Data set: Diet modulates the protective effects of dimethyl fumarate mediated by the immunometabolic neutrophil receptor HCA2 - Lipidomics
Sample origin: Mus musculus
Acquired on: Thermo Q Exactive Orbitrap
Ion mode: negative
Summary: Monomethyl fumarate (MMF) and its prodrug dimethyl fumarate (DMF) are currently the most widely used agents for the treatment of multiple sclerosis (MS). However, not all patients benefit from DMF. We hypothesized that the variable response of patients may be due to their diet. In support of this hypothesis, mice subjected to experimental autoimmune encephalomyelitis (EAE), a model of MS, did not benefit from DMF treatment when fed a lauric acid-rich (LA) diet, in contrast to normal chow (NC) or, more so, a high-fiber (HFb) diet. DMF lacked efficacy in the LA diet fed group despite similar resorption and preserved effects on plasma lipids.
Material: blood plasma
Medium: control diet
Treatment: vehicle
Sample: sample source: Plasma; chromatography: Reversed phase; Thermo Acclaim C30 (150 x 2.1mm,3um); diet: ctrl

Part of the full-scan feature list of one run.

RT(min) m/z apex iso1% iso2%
26.84 742.875 2.9e4 - -
26.84 1218.785 2.8e4 - -
26.89 770.864 3.2e4 - -
27.00 1037.827 3.5e4 - -
27.02 1112.822 2.9e4 - -
27.04 1134.795 3.1e4 - -
27.13 1038.815 2.8e4 - -
27.16 1221.019 4.5e4 - -
27.16 908.860 3.3e4 - -
27.16 1095.819 3.1e4 - -
27.18 1066.809 3.9e4 - -
27.21 840.872 3.4e4 - -
27.21 1285.767 3.3e4 - -
27.23 962.833 4.0e4 - -
27.23 1002.810 3.2e4 - -
27.23 719.861 3.1e4 - -
27.34 634.889 3.5e4 - -
27.52 1250.053 3.8e4 - -
27.52 1305.112 3.1e4 - -
27.54 1202.785 2.9e4 - -
27.57 1164.958 4.8e4 82 -
27.57 1137.929 3.8e4 - -
27.57 1108.895 3.7e4 - -
27.59 1192.989 4.5e4 - -
27.59 861.828 3.6e4 - -
27.59 935.845 3.2e4 - -
27.59 1215.803 2.9e4 - -
27.59 691.452 2.8e4 - -
27.64 1408.737 2.8e4 - -
27.70 1540.719 2.9e4 - -
27.73 634.889 3.0e4 - -
27.84 930.835 3.4e4 - -
27.86 1066.808 3.4e4 - -
27.90 1098.806 2.8e4 - -
27.90 882.646 2.8e4 - -
27.93 997.831 5.2e4 - -
27.93 1044.838 3.0e4 - -
27.95 901.852 4.6e4 - -
27.95 904.876 2.9e4 - -
27.95 888.599 2.9e4 - -
28.08 861.828 3.0e4 - -
28.08 684.747 2.9e4 - -
28.11 1051.777 2.8e4 - -
28.17 702.877 3.4e4 - -
28.36 1326.733 3.1e4 - -
28.41 634.889 4.0e4 - -
28.41 770.864 2.8e4 - -
28.43 1465.970 3.1e4 - -
28.54 1134.797 2.8e4 - -
28.61 1163.805 2.9e4 - -
28.63 1486.751 3.6e4 - -
28.66 1003.833 3.8e4 - -
28.90 1540.722 2.8e4 - -
28.97 872.617 3.5e4 - -
28.99 686.426 2.8e5 - -
28.99 676.397 2.8e5 - -
28.99 732.460 1.5e5 - -
28.99 678.395 1.0e5 42 -
28.99 715.461 9.5e4 - -
28.99 705.432 9.5e4 - -
28.99 743.492 6.9e4 31 -
28.99 650.363 6.6e4 - -
28.99 728.510 6.6e4 - -
28.99 638.337 5.0e4 - -
28.99 521.892 4.0e4 - -
28.99 483.798 4.0e4 - -
28.99 784.572 3.5e4 50 -
28.99 750.463 3.2e4 - -
28.99 701.445 3.1e4 82 -
28.99 673.744 3.0e4 - -
28.99 469.782 3.0e4 - -
28.99 439.889 2.9e4 - -
28.99 473.092 2.9e4 - -
28.99 784.536 2.9e4 - -
28.99 691.452 2.8e4 58 -
29.02 718.481 4.7e4 - -
29.02 701.481 4.0e4 - -
29.15 634.889 3.2e4 - -
29.32 1269.771 3.3e4 - -
29.35 1472.735 3.7e4 - -
29.37 1003.833 3.1e4 - -
29.37 964.825 2.8e4 - -
29.40 1030.819 2.8e4 - -
29.42 566.901 3.2e4 - -
29.44 1265.983 3.1e4 - -
29.61 1133.799 4.0e4 57 -
29.61 840.872 3.0e4 - -
29.64 1364.792 2.9e4 - -
29.66 867.857 3.9e4 - -
29.66 902.838 3.6e4 - -
29.78 861.828 3.6e4 - -
29.82 667.372 3.9e4 - -
29.97 1215.803 3.1e4 - -
30.02 935.845 3.3e4 - -
30.04 998.821 4.1e4 - -
30.04 1217.778 3.0e4 - -
30.07 1340.748 3.4e4 - -
30.09 816.554 5.6e4 - -
30.12 716.462 3.1e4 - -
30.18 924.787 3.1e4 - -
30.18 845.588 2.7e4 - -
30.29 658.395 1.7e5 - -
30.29 687.429 1.5e5 - -
30.29 649.369 8.7e4 - -
30.29 706.426 8.6e4 - -
30.29 690.449 6.3e4 53 -
30.29 722.431 4.9e4 - -
30.29 684.748 3.9e4 - -
30.29 812.604 3.4e4 - -
30.29 569.855 3.4e4 - -
30.29 656.717 3.4e4 - -
30.29 718.445 3.0e4 - -
30.29 469.782 3.0e4 - -
30.29 599.881 3.0e4 - -
30.29 651.366 2.9e4 - -
30.29 633.788 2.8e4 - -
30.29 729.477 2.8e4 - -
30.31 1269.769 2.8e4 - -
30.33 1014.825 3.3e4 - -
30.33 1326.732 3.0e4 - -
30.36 1044.834 3.3e4 - -
30.38 1136.785 5.0e4 - -
30.38 1134.796 2.7e4 - -
30.40 1037.826 3.0e4 - -
30.47 810.862 3.1e4 - -
30.52 380.922 3.0e4 - -
30.65 817.557 3.3e4 61 -
30.69 724.429 3.1e4 - -
30.78 1394.719 3.6e4 - -
30.95 634.889 4.0e4 - -
30.95 566.901 3.3e4 - -
30.97 702.877 3.4e4 - -
31.12 1472.736 3.4e4 - -
31.15 1217.778 2.8e4 - -
31.15 946.838 2.7e4 - -
31.17 1285.765 2.8e4 - -
31.42 1272.759 3.5e4 - -
31.46 704.429 1.8e5 - -
31.46 670.732 6.0e4 - -
31.46 688.741 4.3e4 - -
31.46 789.526 3.7e4 - -
31.46 380.885 3.2e4 - -
31.46 910.677 2.9e4 - -
31.46 469.782 2.8e4 - -
31.46 735.461 2.8e4 - -
31.46 569.855 2.7e4 - -
31.54 707.429 3.8e4 - -
31.67 656.716 4.1e4 - -
31.67 929.818 3.2e4 - -
31.67 1540.722 2.8e4 - -
31.78 634.889 3.0e4 - -
31.78 702.878 2.8e4 - -
31.80 840.872 2.9e4 - -
31.80 828.850 2.8e4 - -
31.85 901.852 3.4e4 - -
31.87 1326.734 3.2e4 - -
31.87 1030.819 3.0e4 - -
31.90 1027.831 3.1e4 - -
31.96 634.889 2.9e4 - -
31.99 1215.804 2.9e4 - -
32.05 997.813 3.4e4 - -
32.14 1037.826 2.8e4 - -
32.38 697.888 3.4e4 - -
32.53 861.828 3.5e4 - -
32.53 1217.780 3.2e4 - -
32.60 916.631 3.0e4 - -
32.67 634.889 3.5e4 - -
32.71 528.816 3.0e4 - -
32.91 707.824 3.1e4 - -
32.93 650.363 7.0e4 - -
32.93 711.840 6.8e4 - -
32.93 799.555 5.2e4 - -
32.93 854.615 4.5e4 - -
32.93 1038.816 2.8e4 - -
32.96 1249.049 3.9e4 - -
32.96 1165.958 3.3e4 - -
32.96 750.462 3.3e4 - -
32.96 998.821 2.9e4 - -
32.96 1030.820 2.9e4 - -
32.96 1154.927 2.9e4 - -
33.14 793.840 3.8e4 - -
33.22 706.810 3.9e4 - -
33.25 657.867 5.6e4 - -
33.25 572.852 2.8e4 - -
33.29 910.772 3.6e4 - -
33.29 473.091 3.5e4 - -
33.32 760.491 9.5e4 - -
33.32 1305.111 3.2e4 66 -
33.32 855.617 2.9e4 - -
33.34 1134.794 3.4e4 - -
33.65 756.504 4.0e4 - -
33.65 1037.825 3.5e4 - -
33.65 882.646 3.4e4 - -
33.65 1165.960 3.1e4 - -
33.65 1277.080 2.8e4 83 -
33.68 770.520 1.1e5 - -
33.68 700.478 9.3e4 - -
33.68 700.442 6.4e4 - -
33.68 1340.746 3.0e4 - -
33.70 935.845 3.7e4 - -
33.92 707.429 3.2e4 - -
33.94 502.781 2.9e4 - -
34.00 1046.747 3.2e4 - -
34.00 1217.778 3.0e4 - -
34.03 677.400 1.2e5 - -
34.03 774.797 3.8e4 - -
34.03 842.784 3.5e4 - -
34.03 1071.820 3.1e4 - -
34.09 867.857 3.2e4 - -
34.09 1003.832 3.2e4 - -
34.09 946.838 2.9e4 - -
34.09 1364.791 2.7e4 - -
34.16 908.860 2.9e4 - -
34.36 742.489 1.5e5 - -
34.36 844.585 5.1e4 - -
34.36 575.864 4.9e4 - -
34.36 721.840 3.2e4 - -
34.36 465.787 3.2e4 - -
34.36 639.837 3.1e4 118 -
34.36 692.792 3.1e4 - -
34.36 528.816 2.9e4 - -
34.36 718.445 2.9e4 - -
34.36 439.102 2.9e4 - -
34.39 962.831 3.4e4 - -
34.45 1014.825 2.9e4 - -
34.45 1408.735 2.9e4 - -
34.45 1051.777 2.8e4 - -
34.47 1258.744 3.5e4 - -
34.50 929.819 3.0e4 - -
34.50 634.889 3.0e4 - -
34.63 688.741 3.3e4 - -
34.78 1030.819 2.9e4 - -
34.83 901.851 3.7e4 - -
34.85 1133.799 3.8e4 - -
34.85 691.452 2.9e4 - -
34.85 772.884 2.8e4 - -
35.07 1082.811 2.8e4 - -
35.19 634.889 2.9e4 - -
35.43 571.850 2.8e5 19 -
35.43 714.457 2.5e5 - -
35.43 557.834 1.9e5 - -
35.43 648.366 1.8e5 - -
35.43 585.866 1.6e5 - -
35.43 567.855 9.6e4 - -
35.43 798.551 9.3e4 - -
35.43 553.840 9.0e4 - -
35.43 788.522 8.7e4 - -
35.43 733.463 7.7e4 66 38
35.43 428.070 7.3e4 - -
35.43 826.583 7.3e4 58 -
35.43 605.757 7.0e4 - -
35.43 672.446 6.6e4 44 -
35.43 725.853 5.9e4 - -
35.43 771.523 5.9e4 - -
35.43 488.829 5.8e4 - -
35.43 761.494 5.7e4 - -
35.43 756.541 5.7e4 - -
35.43 569.855 5.5e4 - -
35.43 380.885 5.4e4 - -
35.43 728.473 5.2e4 54 -
35.43 380.921 4.6e4 - -
35.43 762.490 4.6e4 34 -
35.43 690.414 4.6e4 - -
35.43 581.871 4.6e4 - -
35.43 790.521 4.3e4 32 -
35.43 565.801 4.3e4 - -
35.43 639.838 4.2e4 - -
35.43 793.839 4.2e4 - -
35.43 553.804 4.1e4 - -
35.43 707.429 3.9e4 - -
35.43 707.823 3.7e4 - -
35.43 479.802 3.7e4 - -
35.43 555.839 3.3e4 - -
35.43 583.870 3.1e4 - -
35.43 774.542 3.0e4 - -
35.43 818.553 2.9e4 - -
35.43 691.452 2.8e4 - -
35.43 350.858 2.8e4 - -
35.45 438.099 1.0e5 - -
35.45 729.512 3.8e4 - -
35.45 688.430 3.5e4 - -
35.45 908.860 3.0e4 - -
35.45 746.512 3.0e4 - -
35.45 1215.802 2.9e4 - -
35.45 1326.730 2.8e4 - -
35.45 1554.738 2.8e4 - -
35.50 1138.785 3.5e4 - -
35.69 1326.734 2.9e4 - -
35.74 1337.756 2.8e4 - -
35.78 930.836 3.0e4 - -
35.81 1283.788 2.9e4 - -
35.81 1003.833 2.8e4 - -
35.89 670.732 8.0e4 - -
35.92 688.741 4.5e4 - -
35.92 823.736 3.4e4 - -
35.92 702.877 2.9e4 - -
35.92 634.889 2.9e4 - -
35.94 352.854 2.0e5 - -
35.94 366.869 1.6e5 - -
35.94 420.841 1.1e5 - -
35.94 500.785 9.8e4 - -
35.94 434.857 9.7e4 - -
35.94 366.906 9.3e4 - -
35.94 514.800 9.1e4 - -
35.94 684.747 6.3e4 - -
35.94 656.716 5.7e4 - -
35.94 624.804 5.7e4 - -
35.94 483.797 5.5e4 - -
35.94 674.725 5.4e4 - -
35.94 469.781 5.0e4 - -
35.94 672.412 4.9e4 - -
35.94 556.817 4.7e4 - -
35.94 553.804 4.1e4 - -
35.94 599.881 4.1e4 - -
35.94 673.744 3.8e4 - -
35.94 555.839 3.7e4 - -
35.94 502.780 3.6e4 - -
35.94 707.824 3.6e4 - -
35.94 465.787 3.5e4 - -
35.94 539.788 3.3e4 - -
35.94 565.800 3.2e4 - -
35.94 516.796 3.2e4 - -
35.94 479.803 3.0e4 - -
35.94 448.873 2.9e4 - -
35.94 698.763 2.9e4 - -
35.94 639.837 2.8e4 96 -
35.94 653.853 2.8e4 - -
35.94 660.710 2.8e4 - -
35.94 702.756 2.7e4 - -
36.05 453.905 3.2e4 - -
36.16 1272.761 3.1e4 - -
36.21 1071.821 3.1e4 - -
36.30 502.845 3.7e4 - -
36.32 684.747 4.9e4 - -
36.32 755.748 3.1e4 - -
36.34 861.828 3.6e4 - -
36.41 473.091 3.7e4 - -
36.41 978.759 3.3e4 - -
36.43 670.732 7.3e4 - -
36.43 659.397 6.5e4 - -
36.43 619.772 5.5e4 - -
36.43 638.821 5.4e4 - -
36.43 537.769 5.4e4 - -
36.43 434.893 4.4e4 46 -
36.43 380.885 4.3e4 - -
36.43 570.833 4.3e4 - -
36.43 572.852 4.0e4 - -
36.43 793.840 3.7e4 - -
36.43 528.816 3.4e4 - -
36.43 553.804 3.3e4 - -
36.43 662.418 3.2e4 - -
36.43 599.881 3.1e4 - -
36.43 502.780 2.9e4 - -
36.43 651.366 2.7e4 - -
36.49 929.818 3.9e4 - -
36.52 1249.048 3.2e4 - -
36.54 1095.818 3.0e4 - -
36.67 367.907 3.1e4 - -
36.67 639.858 2.8e4 - -
36.69 503.882 4.5e4 - -
36.71 602.914 7.0e5 10 -
36.71 806.876 6.8e5 11 -
36.71 738.889 6.5e5 17 -
36.71 1064.810 6.4e5 29 -
36.71 670.901 6.0e5 11 -
36.71 1132.798 5.9e5 16 -
36.71 874.864 5.8e5 9 5
36.71 1010.839 5.3e5 16 -
36.71 942.851 5.3e5 12 -
36.71 534.926 4.6e5 12 -
36.71 1078.826 4.5e5 16 -
36.71 1146.814 3.8e5 17 -
36.71 1200.786 3.7e5 - -
36.71 1282.787 3.5e5 - -
36.71 1214.801 3.4e5 25 -
36.71 1268.771 3.0e5 36 -
36.71 1071.819 3.0e5 - -
36.71 1105.811 2.7e5 - -
36.71 1350.776 2.7e5 41 -
36.71 1037.824 2.6e5 31 -
36.71 1336.757 2.6e5 31 -
36.71 962.829 2.5e5 - -
36.71 1404.745 2.4e5 - -
36.71 1003.830 2.4e5 - -
36.71 1139.805 2.4e5 34 -
36.71 969.837 2.3e5 - -
36.71 758.866 2.2e5 - -
36.71 1418.763 2.2e5 - -
36.71 935.844 2.1e5 - -
36.71 826.854 2.0e5 - -
36.71 1343.770 2.0e5 - -
36.71 1098.803 1.9e5 71 -
36.71 901.850 1.9e5 - -
36.71 1173.799 1.9e5 32 -
36.71 1030.816 1.9e5 - -
36.71 833.863 1.9e5 - -
36.71 867.856 1.8e5 - -
36.71 894.842 1.8e5 - -
36.71 384.935 1.6e5 - -
36.71 1275.780 1.6e5 - -
